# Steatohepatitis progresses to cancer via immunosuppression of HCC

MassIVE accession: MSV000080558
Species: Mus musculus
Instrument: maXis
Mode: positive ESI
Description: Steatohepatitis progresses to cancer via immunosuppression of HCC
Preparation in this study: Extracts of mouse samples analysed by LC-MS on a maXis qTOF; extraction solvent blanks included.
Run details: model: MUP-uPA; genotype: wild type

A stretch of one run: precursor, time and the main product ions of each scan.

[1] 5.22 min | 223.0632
> 83.019; 0.145
> 91.054; 0.135
> 134.941; 0.130
> 159.977; 0.125
> 160.071; 0.215
> 184.019; 0.130
> 203.221; 0.160
> 209.016; 0.160
> 212.112; 0.220
> 223.062; 1.000

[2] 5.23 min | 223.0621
> 95.086; 0.122
> 140.002; 0.161
> 159.005; 0.165
> 159.967; 0.244
> 165.055; 0.248
> 191.003; 0.161
> 194.003; 0.130
> 200.963; 0.165
> 209.010; 0.196
> 223.065; 1.000

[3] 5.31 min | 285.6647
> 206.114; 0.190
> 215.120; 0.379
> 224.125; 1.000
> 233.129; 0.397
> 251.144; 0.092
> 254.146; 0.409
> 260.144; 0.146
> 263.152; 0.497
> 272.154; 0.260
> 274.160; 0.235

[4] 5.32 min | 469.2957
> 355.259; 0.176
> 429.229; 0.242
> 437.276; 0.404
> 437.776; 0.241
> 446.277; 1.000
> 446.780; 0.412
> 447.243; 0.600
> 448.245; 0.160
> 448.777; 0.180
> 465.254; 0.162

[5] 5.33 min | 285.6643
> 187.106; 0.136
> 215.118; 0.511
> 224.124; 1.000
> 233.131; 0.635
> 242.134; 0.291
> 251.139; 0.125
> 254.144; 0.264
> 263.148; 0.654
> 272.153; 0.483
> 274.157; 0.134

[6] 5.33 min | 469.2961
> 355.264; 0.501
> 428.272; 0.233
> 429.236; 0.398
> 431.288; 0.212
> 437.277; 1.000
> 446.274; 0.988
> 446.784; 0.643
> 447.244; 0.755
> 448.240; 0.366
> 465.246; 0.265

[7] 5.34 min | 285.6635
> 196.095; 0.217
> 224.125; 0.928
> 233.129; 0.756
> 242.133; 0.430
> 254.146; 0.357
> 263.151; 1.000
> 265.155; 0.217
> 272.149; 0.385
> 274.147; 0.235
> 274.179; 0.204

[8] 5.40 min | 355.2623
> 81.072; 1.000
> 136.118; 0.729
> 138.138; 0.625
> 149.061; 0.646
> 159.118; 0.605
> 173.095; 0.646
> 237.040; 0.584
> 241.190; 0.584
> 251.111; 0.792
> 293.230; 0.896

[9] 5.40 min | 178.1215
> 91.055; 0.091
> 98.975; 0.098
> 119.047; 0.181
> 131.054; 0.045
> 148.056; 0.136
> 148.101; 0.087
> 148.990; 0.121
> 149.012; 0.249
> 178.120; 1.000

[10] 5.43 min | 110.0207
> 77.019; 0.277
> 77.999; 0.588
> 86.985; 0.185
> 87.006; 1.000
> 91.029; 0.260
> 96.010; 0.790
> 97.026; 0.202
> 98.007; 0.252
> 107.026; 0.244
> 110.021; 0.260

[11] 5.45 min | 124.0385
> 78.034; 0.032
> 124.038; 1.000

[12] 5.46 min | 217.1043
> 95.020; 0.116
> 100.076; 0.108
> 133.970; 0.084
> 150.962; 0.139
> 151.936; 0.143
> 177.001; 0.092
> 192.986; 0.104
> 193.017; 0.163
> 212.993; 0.127
> 217.103; 1.000

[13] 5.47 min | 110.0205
> 87.006; 0.812
> 87.022; 0.516
> 90.007; 0.406
> 90.903; 0.266
> 96.008; 0.406
> 97.009; 0.422
> 98.015; 0.453
> 99.014; 1.000
> 105.013; 0.656
> 108.019; 0.719

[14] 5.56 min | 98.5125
> 87.005; 0.754
> 96.008; 1.000

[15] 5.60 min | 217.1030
> 131.000; 0.056
> 131.950; 0.101
> 133.932; 0.083
> 148.936; 0.062
> 151.943; 0.069
> 152.943; 0.059
> 176.024; 0.104
> 188.919; 0.118
> 193.992; 0.135
> 217.103; 1.000

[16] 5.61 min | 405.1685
> 126.947; 0.115
> 144.993; 0.095
> 224.185; 0.095
> 263.016; 0.124
> 270.122; 0.101
> 313.986; 0.092
> 341.204; 0.313
> 343.256; 0.141
> 357.231; 0.115
> 405.165; 1.000

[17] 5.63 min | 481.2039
> 317.176; 0.260
> 318.186; 0.075
> 333.168; 0.065
> 335.189; 1.000
> 336.192; 0.321
> 353.200; 0.842
> 354.201; 0.182
> 358.201; 0.089
> 371.195; 0.082
> 376.219; 0.186

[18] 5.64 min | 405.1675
> 156.079; 0.077
> 173.140; 0.110
> 182.011; 0.085
> 272.051; 0.077
> 323.192; 0.164
> 332.997; 0.107
> 341.206; 0.389
> 353.105; 0.126
> 362.148; 0.088
> 405.168; 1.000

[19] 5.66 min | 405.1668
> 79.053; 0.156
> 163.130; 0.160
> 295.027; 0.156
> 323.195; 0.538
> 337.211; 0.184
> 339.221; 0.222
> 341.205; 0.316
> 342.969; 0.156
> 403.248; 0.203
> 405.170; 1.000

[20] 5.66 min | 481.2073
> 179.011; 0.088
> 317.184; 0.219
> 335.187; 1.000
> 336.191; 0.127
> 353.200; 0.542
> 354.157; 0.088
> 354.205; 0.244
> 371.201; 0.115
> 376.208; 0.115
> 435.170; 0.141

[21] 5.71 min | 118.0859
> 116.999; 0.059
> 117.070; 0.083
> 117.959; 0.175
> 117.978; 0.056
> 118.086; 1.000

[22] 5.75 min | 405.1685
> 163.105; 0.083
> 209.077; 0.083
> 277.216; 0.083
> 307.089; 0.097
> 323.197; 0.508
> 342.221; 0.117
> 353.257; 0.164
> 359.855; 0.083
> 362.095; 0.086
> 405.169; 1.000

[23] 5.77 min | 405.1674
> 111.068; 0.172
> 126.944; 0.191
> 162.113; 0.167
> 184.833; 0.206
> 307.129; 0.235
> 322.969; 0.177
> 323.198; 0.191
> 341.211; 0.186
> 396.063; 0.186
> 405.171; 1.000

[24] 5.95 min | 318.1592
> 120.077; 0.058
> 163.098; 0.042
> 180.101; 1.000
> 181.105; 0.171
> 206.048; 0.127
> 207.059; 0.055
> 222.041; 0.084
> 224.057; 0.114
> 242.067; 0.254
> 318.163; 0.148

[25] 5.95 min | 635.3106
> 206.046; 0.386
> 224.058; 0.223
> 331.132; 0.302
> 349.140; 0.597
> 367.151; 0.905
> 368.157; 0.209
> 385.144; 0.167
> 456.218; 0.269
> 510.225; 0.320
> 635.308; 1.000

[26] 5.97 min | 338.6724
> 180.101; 1.000
> 181.104; 0.162
> 206.047; 0.150
> 224.059; 0.228
> 242.068; 0.191
> 305.182; 0.069
> 318.160; 0.514
> 318.661; 0.302
> 319.159; 0.064
> 331.131; 0.087

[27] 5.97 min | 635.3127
> 180.101; 0.174
> 224.058; 0.186
> 242.072; 0.112
> 349.143; 0.581
> 350.148; 0.140
> 367.152; 0.571
> 368.155; 0.141
> 456.216; 0.205
> 510.224; 0.220
> 635.312; 1.000

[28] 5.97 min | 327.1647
> 97.865; 0.109
> 121.088; 0.116
> 138.089; 0.129
> 180.102; 1.000
> 189.069; 0.106
> 208.144; 0.094
> 242.071; 0.104
> 318.159; 0.398
> 318.660; 0.225
> 321.121; 0.084

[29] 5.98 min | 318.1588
> 126.092; 0.082
> 137.059; 0.287
> 180.075; 0.086
> 180.101; 1.000
> 181.106; 0.240
> 204.033; 0.070
> 206.046; 0.066
> 224.060; 0.186
> 242.070; 0.248
> 318.162; 0.150

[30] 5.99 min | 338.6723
> 126.092; 0.085
> 180.101; 1.000
> 181.105; 0.124
> 206.048; 0.167
> 224.057; 0.141
> 242.070; 0.136
> 305.185; 0.071
> 318.158; 0.571
> 318.660; 0.261
> 319.164; 0.075

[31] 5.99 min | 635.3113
> 180.099; 0.139
> 206.048; 0.288
> 224.060; 0.165
> 331.133; 0.220
> 349.143; 0.519
> 350.151; 0.163
> 367.150; 0.468
> 456.221; 0.285
> 510.229; 0.302
> 635.308; 1.000

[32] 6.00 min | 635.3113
> 206.048; 0.180
> 242.070; 0.139
> 349.142; 0.680
> 367.154; 0.693
> 385.145; 0.134
> 403.148; 0.144
> 456.217; 0.191
> 510.227; 0.150
> 511.237; 0.139
> 635.308; 1.000

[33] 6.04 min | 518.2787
> 232.073; 0.162
> 395.225; 0.202
> 413.234; 0.302
> 431.253; 0.368
> 432.257; 0.224
> 449.260; 0.316
> 450.265; 0.162
> 467.270; 0.393
> 495.268; 1.000
> 507.501; 0.276

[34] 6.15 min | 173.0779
> 128.024; 0.158
> 132.007; 0.144
> 140.949; 0.126
> 149.936; 0.135
> 151.011; 0.140
> 165.984; 0.122
> 167.953; 0.108
> 167.970; 0.108
> 169.012; 0.126
> 173.080; 1.000

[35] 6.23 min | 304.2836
> 143.119; 0.084
> 197.048; 0.081
> 210.814; 0.102
> 229.005; 0.090
> 249.011; 0.096
> 268.261; 0.117
> 272.125; 0.120
> 286.275; 0.180
> 287.276; 0.102
> 304.280; 1.000

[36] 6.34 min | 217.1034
> 98.975; 0.138
> 147.047; 0.094
> 151.975; 0.106
> 158.013; 0.106
> 159.093; 0.098
> 174.961; 0.118
> 181.127; 0.106
> 195.014; 0.094
> 195.047; 0.138
> 217.103; 1.000

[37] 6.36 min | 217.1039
> 131.002; 0.092
> 133.929; 0.109
> 135.928; 0.095
> 162.161; 0.112
> 169.993; 0.143
> 193.031; 0.095
> 197.122; 0.092
> 198.022; 0.082
> 209.978; 0.082
> 217.106; 1.000

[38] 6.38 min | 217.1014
> 91.054; 0.100
> 130.924; 0.090
> 131.007; 0.107
> 133.987; 0.111
> 152.109; 0.080
> 172.982; 0.135
> 183.957; 0.083
> 194.982; 0.083
> 196.124; 0.138
> 217.104; 1.000

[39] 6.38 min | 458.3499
> 84.046; 0.687
> 167.030; 0.708
> 170.110; 0.729
> 277.228; 0.833
> 292.026; 0.667
> 322.049; 0.771
> 342.425; 0.750
> 434.276; 0.812
> 437.198; 1.000
> 438.680; 0.667

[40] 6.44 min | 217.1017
> 82.943; 0.107
> 98.980; 0.103
> 133.006; 0.115
> 133.926; 0.115
> 153.940; 0.130
> 159.007; 0.126
> 177.006; 0.184
> 194.989; 0.115
> 195.017; 0.100
> 217.104; 1.000

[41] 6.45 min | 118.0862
> 116.974; 0.079
> 117.064; 0.054
> 117.981; 0.099
> 118.085; 1.000

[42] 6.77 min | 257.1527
> 81.071; 0.156
> 170.076; 0.238
> 184.087; 0.142
> 225.132; 0.592
> 226.128; 0.136
> 227.840; 0.136
> 234.136; 1.000
> 243.146; 0.232
> 246.148; 0.346
> 255.144; 0.156

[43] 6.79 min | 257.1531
> 161.072; 0.126
> 184.088; 0.146
> 216.128; 0.191
> 225.132; 0.909
> 226.135; 0.172
> 234.136; 0.998
> 237.141; 0.239
> 243.144; 0.270
> 246.146; 1.000
> 255.151; 0.270

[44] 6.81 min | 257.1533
> 107.088; 0.143
> 109.097; 0.116
> 216.129; 0.190
> 225.132; 1.000
> 226.135; 0.137
> 233.129; 0.172
> 234.136; 0.985
> 237.141; 0.354
> 243.144; 0.184
> 246.147; 0.593

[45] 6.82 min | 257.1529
> 190.096; 0.280
> 224.114; 0.215
> 225.131; 1.000
> 233.128; 0.313
> 234.136; 0.729
> 243.115; 0.252
> 243.145; 0.561
> 245.140; 0.229
> 245.753; 0.220
> 246.144; 0.776

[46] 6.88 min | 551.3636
> 136.109; 0.460
> 170.084; 0.216
> 180.102; 1.000
> 185.955; 0.272
> 247.926; 0.268
> 259.178; 0.761
> 305.192; 0.643
> 363.825; 0.188
> 505.039; 0.221
> 526.977; 0.197

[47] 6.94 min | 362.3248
> 125.081; 0.102
> 130.991; 0.096
> 271.255; 0.085
> 293.000; 0.126
> 307.036; 0.126
> 308.318; 0.088
> 311.904; 0.118
> 314.173; 0.102
> 345.251; 0.099
> 362.328; 1.000

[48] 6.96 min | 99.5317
> 87.004; 0.291
> 88.005; 0.286
> 88.024; 0.231
> 89.977; 0.209
> 95.955; 0.143
> 96.010; 1.000
> 97.016; 0.280

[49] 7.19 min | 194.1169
> 98.989; 0.286
> 100.952; 0.264
> 125.966; 0.264
> 135.045; 1.000
> 136.048; 0.505
> 143.974; 0.264
> 165.010; 0.297
> 167.101; 0.341
> 169.991; 0.319
> 175.127; 0.297

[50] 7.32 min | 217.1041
> 133.929; 0.198
> 135.926; 0.115
> 140.006; 0.159
> 162.106; 0.119
> 163.144; 0.119
> 174.952; 0.123
> 182.032; 0.135
> 205.980; 0.127
> 207.065; 0.147
> 217.105; 1.000

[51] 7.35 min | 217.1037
> 80.949; 0.152
> 119.005; 0.129
> 130.998; 0.205
> 151.938; 0.114
> 153.933; 0.209
> 153.994; 0.162
> 174.955; 0.352
> 194.121; 0.195
> 213.004; 0.152
> 217.102; 1.000

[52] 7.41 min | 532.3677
> 137.138; 0.089
> 144.087; 0.082
> 187.056; 0.084
> 201.066; 0.146
> 373.017; 0.082
> 411.040; 0.109
> 421.919; 0.087
> 520.488; 0.092
> 529.176; 0.084
> 532.368; 1.000

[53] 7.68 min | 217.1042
> 133.934; 0.309
> 133.964; 0.141
> 151.941; 0.145
> 155.972; 0.104
> 158.008; 0.145
> 192.968; 0.137
> 201.107; 0.112
> 205.976; 0.125
> 209.106; 0.116
> 217.104; 1.000

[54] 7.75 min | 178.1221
> 119.046; 0.373
> 137.922; 0.083
> 150.017; 0.129
> 153.981; 0.106
> 168.075; 0.051
> 178.120; 1.000

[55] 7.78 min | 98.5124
> 77.996; 0.158
> 79.942; 0.123
> 86.901; 0.193
> 87.004; 1.000
> 88.005; 0.550
> 88.023; 0.175
> 97.007; 0.117

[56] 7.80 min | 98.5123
> 87.004; 1.000
> 96.008; 0.750

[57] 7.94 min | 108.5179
> 89.014; 0.547
> 92.945; 0.406
> 96.009; 1.000
> 99.100; 0.422
> 106.019; 0.328

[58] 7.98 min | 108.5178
> 86.006; 0.393
> 87.003; 1.000
> 96.011; 0.273
> 98.013; 0.487

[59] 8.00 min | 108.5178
> 77.998; 0.542
> 86.003; 0.417
> 96.010; 1.000
> 105.029; 0.896

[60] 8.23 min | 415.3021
> 85.032; 0.124
> 127.981; 0.112
> 133.098; 0.135
> 276.237; 0.120
> 372.085; 0.112
> 372.358; 0.112
> 409.979; 0.131
> 413.274; 0.112
> 413.374; 0.127
> 415.303; 1.000

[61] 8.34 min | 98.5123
> 74.940; 0.097
> 78.000; 0.154
> 87.005; 1.000
> 88.006; 0.149
> 90.948; 0.074
> 96.012; 0.451
> 97.011; 0.314

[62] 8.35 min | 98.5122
> 77.996; 0.299
> 87.005; 1.000
> 90.952; 0.215
> 96.011; 0.869

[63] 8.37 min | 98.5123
> 82.999; 0.340
> 87.004; 0.720
> 88.003; 0.510
> 95.010; 0.240
> 96.010; 1.000
> 97.010; 0.220

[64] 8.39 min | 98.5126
> 86.005; 0.085
> 87.004; 1.000
> 95.011; 0.056
> 96.009; 0.134
> 97.011; 0.218

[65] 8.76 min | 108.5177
> 96.008; 0.129
> 96.518; 0.230
> 97.516; 0.325
> 98.012; 0.134
> 98.512; 1.000

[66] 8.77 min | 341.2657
> 121.098; 0.060
> 213.860; 0.065
> 275.834; 0.063
> 277.917; 0.076
> 283.279; 0.063
> 284.102; 0.074
> 304.858; 0.092
> 323.378; 0.074
> 323.989; 0.065
> 341.268; 1.000

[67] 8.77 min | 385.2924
> 264.129; 0.064
> 279.181; 0.064
> 321.134; 0.072
> 337.861; 0.068
> 342.867; 0.066
> 355.212; 0.083
> 360.877; 0.062
> 373.234; 0.072
> 383.333; 0.118
> 385.288; 1.000

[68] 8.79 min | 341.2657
> 86.057; 0.186
> 151.941; 0.086
> 163.071; 0.096
> 200.914; 0.093
> 218.929; 0.093
> 232.934; 0.079
> 266.946; 0.134
> 285.980; 0.089
> 312.870; 0.082
> 341.262; 1.000

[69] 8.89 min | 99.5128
> 74.938; 0.145
> 78.001; 0.184
> 86.988; 0.212
> 87.005; 0.536
> 88.006; 0.184
> 96.009; 0.274
> 96.993; 0.134
> 97.011; 1.000
> 97.119; 0.162
> 98.006; 0.469

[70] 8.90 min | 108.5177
> 78.003; 0.382
> 86.009; 0.405
> 87.004; 1.000
> 96.009; 0.686
> 98.015; 0.708
> 105.028; 0.809

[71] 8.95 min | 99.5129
> 78.000; 0.219
> 78.999; 1.000
> 87.005; 0.575
> 88.004; 0.274
> 96.009; 0.801
> 97.008; 0.274

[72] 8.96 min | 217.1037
> 131.002; 0.101
> 135.928; 0.271
> 149.015; 0.111
> 151.961; 0.126
> 155.038; 0.126
> 169.974; 0.111
> 170.954; 0.106
> 193.975; 0.213
> 194.910; 0.116
> 217.103; 1.000

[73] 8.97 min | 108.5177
> 96.007; 0.500
> 98.015; 1.000
> 105.014; 0.500

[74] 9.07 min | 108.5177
> 87.006; 1.000
> 97.015; 0.650

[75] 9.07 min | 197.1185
> 95.086; 0.157
> 130.999; 0.682
> 133.099; 0.147
> 149.012; 1.000
> 154.964; 0.157
> 167.022; 0.350
> 172.966; 0.240
> 174.902; 0.157
> 175.989; 0.143
> 197.120; 0.590

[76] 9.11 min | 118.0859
> 85.947; 0.084
> 95.013; 0.112
> 97.015; 0.074
> 98.020; 0.074
> 101.059; 0.040
> 103.957; 0.045
> 104.935; 0.050
> 115.967; 0.052
> 118.084; 1.000

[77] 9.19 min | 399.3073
> 152.014; 0.044
> 180.150; 0.054
> 205.096; 0.047
> 225.108; 0.042
> 228.874; 0.043
> 260.921; 0.039
> 371.157; 0.070
> 397.205; 0.050
> 397.233; 0.042
> 399.309; 1.000

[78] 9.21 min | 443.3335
> 244.205; 0.065
> 279.083; 0.049
> 310.302; 0.046
> 355.214; 0.059
> 402.338; 0.045
> 407.377; 0.051
> 417.326; 0.046
> 425.799; 0.046
> 441.308; 0.115
> 443.332; 1.000

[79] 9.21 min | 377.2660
> 125.030; 0.155
> 181.086; 0.142
> 195.116; 0.180
> 218.931; 0.142
> 243.138; 0.142
> 245.087; 0.130
> 271.267; 0.151
> 344.269; 0.121
> 375.254; 0.159
> 377.262; 1.000

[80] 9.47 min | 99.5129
> 78.999; 0.255
> 87.005; 0.683
> 88.005; 0.848
> 92.949; 0.152
> 96.010; 0.448
> 97.010; 1.000
> 98.009; 0.200

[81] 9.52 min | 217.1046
> 117.960; 0.079
> 132.958; 0.082
> 133.935; 0.067
> 149.015; 0.128
> 151.945; 0.131
> 152.943; 0.067
> 171.998; 0.082
> 174.897; 0.085
> 207.131; 0.076
> 217.105; 1.000

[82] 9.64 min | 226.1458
> 117.980; 0.179
> 130.999; 0.127
> 149.013; 0.454
> 161.970; 0.124
> 177.792; 0.110
> 179.978; 0.095
> 184.029; 0.147
> 194.124; 0.188
> 203.125; 0.159
> 212.136; 1.000

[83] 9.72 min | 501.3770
> 217.068; 0.052
> 269.014; 0.047
> 282.157; 0.059
> 349.234; 0.047
> 370.884; 0.055
> 379.207; 0.047
> 463.274; 0.067
> 475.318; 0.052
> 499.342; 0.106
> 501.373; 1.000

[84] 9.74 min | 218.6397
> 100.992; 0.142
> 119.067; 0.133
> 135.926; 0.145
> 149.014; 0.705
> 167.026; 0.168
> 176.961; 0.130
> 198.127; 0.133
> 207.134; 1.000
> 208.134; 0.205
> 217.105; 0.387

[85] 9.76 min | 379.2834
> 113.030; 0.071
> 310.852; 0.071
> 325.240; 0.082
> 326.803; 0.060
> 339.217; 0.139
> 343.153; 0.068
> 359.187; 0.068
> 376.781; 0.177
> 377.270; 0.177
> 379.284; 1.000

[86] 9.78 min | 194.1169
> 91.066; 0.107
> 119.016; 0.085
> 135.044; 0.395
> 137.051; 0.122
> 161.099; 0.118
> 170.955; 0.078
> 170.977; 0.129
> 188.965; 0.081
> 189.958; 0.074
> 194.113; 1.000

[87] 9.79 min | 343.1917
> 90.979; 0.110
> 97.097; 0.072
> 111.977; 0.086
> 133.100; 0.080
> 187.084; 0.102
> 220.912; 0.086
> 269.100; 0.083
> 301.155; 0.122
> 318.099; 0.088
> 343.193; 1.000

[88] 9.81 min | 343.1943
> 135.004; 0.108
> 169.950; 0.086
> 183.034; 0.115
> 205.052; 0.086
> 207.201; 0.133
> 257.138; 0.125
> 289.160; 0.086
> 290.902; 0.090
> 333.218; 0.090
> 343.194; 1.000

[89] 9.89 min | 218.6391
> 131.003; 0.312
> 135.926; 0.297
> 142.967; 0.122
> 149.011; 0.399
> 153.932; 0.285
> 167.022; 0.278
> 198.141; 0.156
> 206.122; 0.118
> 207.131; 1.000
> 217.102; 0.346

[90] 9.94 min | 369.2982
> 164.994; 0.070
> 243.918; 0.099
> 285.852; 0.076
> 295.977; 0.081
> 312.360; 0.099
> 314.247; 0.090
> 330.193; 0.102
> 359.941; 0.076
> 367.188; 0.105
> 369.299; 1.000

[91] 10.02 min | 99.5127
> 78.999; 0.216
> 88.006; 0.459
> 89.002; 0.306
> 97.009; 1.000
> 97.998; 0.297

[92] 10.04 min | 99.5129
> 77.999; 0.260
> 79.001; 0.211
> 87.005; 0.789
> 92.953; 0.252
> 96.008; 0.187
> 97.009; 1.000

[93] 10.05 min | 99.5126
> 78.998; 0.320
> 86.909; 0.238
> 88.004; 1.000
> 88.026; 0.221
> 96.008; 0.271
> 97.009; 0.935
> 97.051; 0.115

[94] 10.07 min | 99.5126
> 74.940; 0.105
> 78.998; 0.181
> 87.001; 0.310
> 88.005; 0.140
> 96.017; 0.181
> 97.009; 1.000
> 98.007; 0.064

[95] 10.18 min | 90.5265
> 83.996; 0.186
> 87.006; 0.640
> 87.893; 0.130
> 88.006; 1.000
> 88.023; 0.447

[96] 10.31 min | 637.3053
> 159.113; 0.191
> 309.282; 0.157
> 337.027; 0.178
> 393.087; 0.441
> 413.394; 0.186
> 525.186; 0.182
> 581.249; 0.500
> 582.258; 0.313
> 634.432; 0.229
> 637.308; 1.000

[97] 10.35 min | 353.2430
> 85.100; 0.120
> 114.958; 0.120
> 131.090; 0.135
> 285.957; 0.124
> 285.981; 0.108
> 308.831; 0.135
> 312.848; 0.143
> 331.209; 0.143
> 331.303; 0.203
> 353.247; 1.000

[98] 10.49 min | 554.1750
> 223.061; 0.823
> 225.044; 0.327
> 297.084; 0.331
> 299.063; 0.624
> 300.064; 0.280
> 355.070; 0.887
> 356.073; 0.193
> 371.102; 1.000
> 372.107; 0.307
> 373.094; 0.274

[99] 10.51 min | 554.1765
> 207.027; 0.159
> 223.063; 0.778
> 225.042; 0.526
> 285.011; 0.152
> 299.062; 0.295
> 300.064; 0.141
> 355.070; 0.419
> 371.101; 1.000
> 372.101; 0.211
> 373.098; 0.154

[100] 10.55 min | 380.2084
> 174.990; 0.428
> 185.004; 0.173
> 189.004; 0.413
> 199.000; 0.185
> 335.149; 0.194
> 339.179; 0.448
> 340.187; 0.156
> 341.176; 0.139
> 357.195; 1.000
> 358.195; 0.263

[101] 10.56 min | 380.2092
> 170.991; 0.227
> 174.990; 0.255
> 181.026; 0.211
> 189.004; 0.275
> 199.027; 0.239
> 337.161; 0.223
> 339.184; 0.583
> 357.191; 1.000
> 358.202; 0.247
> 359.184; 0.324

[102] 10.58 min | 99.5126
> 88.003; 0.348
> 92.959; 0.080
> 97.010; 1.000

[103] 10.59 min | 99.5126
> 74.939; 0.135
> 79.023; 0.251
> 87.006; 0.398
> 88.003; 0.479
> 89.005; 0.211
> 97.011; 1.000
> 97.028; 0.187
> 98.004; 0.392

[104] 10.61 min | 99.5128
> 79.000; 0.159
> 88.003; 0.134
> 90.510; 0.118
> 97.009; 0.304
> 99.512; 1.000

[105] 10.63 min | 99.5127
> 88.004; 0.535
> 89.900; 0.088
> 93.003; 0.164
> 97.009; 1.000
> 98.008; 0.239

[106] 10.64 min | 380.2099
> 171.009; 0.093
> 174.992; 0.098
> 176.984; 0.115
> 185.010; 0.240
> 203.022; 0.134
> 339.181; 1.000
> 340.185; 0.205
> 341.173; 0.210
> 357.192; 0.374
> 358.193; 0.142

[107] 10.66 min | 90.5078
> 88.021; 1.000

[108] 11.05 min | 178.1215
> 119.033; 0.059
> 119.050; 0.151
> 125.966; 0.055
> 135.921; 0.053
> 136.083; 0.053
> 153.934; 0.035
> 178.125; 1.000

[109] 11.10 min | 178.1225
> 91.050; 0.088
> 119.050; 0.320
> 135.926; 0.163
> 137.922; 0.091
> 153.943; 0.085
> 160.075; 0.075
> 173.941; 0.047
> 176.033; 0.047
> 178.119; 1.000

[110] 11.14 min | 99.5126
> 76.484; 0.131
> 78.994; 0.144
> 88.006; 0.469
> 90.506; 0.086
> 97.010; 0.739
> 99.512; 1.000

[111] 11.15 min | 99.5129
> 78.987; 0.176
> 78.999; 0.448
> 97.009; 0.735
> 99.514; 1.000

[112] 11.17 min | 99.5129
> 88.006; 0.456
> 92.948; 0.474
> 97.010; 0.649
> 98.000; 1.000

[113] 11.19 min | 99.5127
> 88.004; 0.467
> 89.007; 0.198
> 97.009; 1.000
> 98.008; 0.132

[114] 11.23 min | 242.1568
> 90.978; 0.248
> 116.974; 0.279
> 166.984; 0.365
> 176.979; 0.261
> 190.000; 0.406
> 191.997; 0.450
> 219.143; 0.671
> 228.147; 1.000
> 229.144; 0.378
> 240.154; 0.275

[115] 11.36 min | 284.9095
> 80.948; 0.185
> 191.968; 0.130
> 192.871; 0.206
> 216.928; 0.177
> 220.870; 0.223
> 230.891; 0.240
> 233.904; 0.252
> 261.892; 1.000
> 262.886; 0.126
> 279.910; 0.193

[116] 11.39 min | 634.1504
> 223.062; 0.096
> 286.008; 0.068
> 299.057; 0.072
> 301.056; 0.065
> 357.069; 0.108
> 358.068; 0.085
> 372.097; 0.066
> 374.094; 0.064
> 631.472; 0.066
> 634.149; 1.000

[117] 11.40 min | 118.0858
> 104.938; 0.034
> 118.086; 1.000

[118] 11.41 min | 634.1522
> 224.066; 0.083
> 337.157; 0.088
> 355.077; 0.065
> 357.064; 0.065
> 358.069; 0.127
> 372.092; 0.088
> 373.098; 0.183
> 374.083; 0.070
> 375.098; 0.077
> 634.151; 1.000
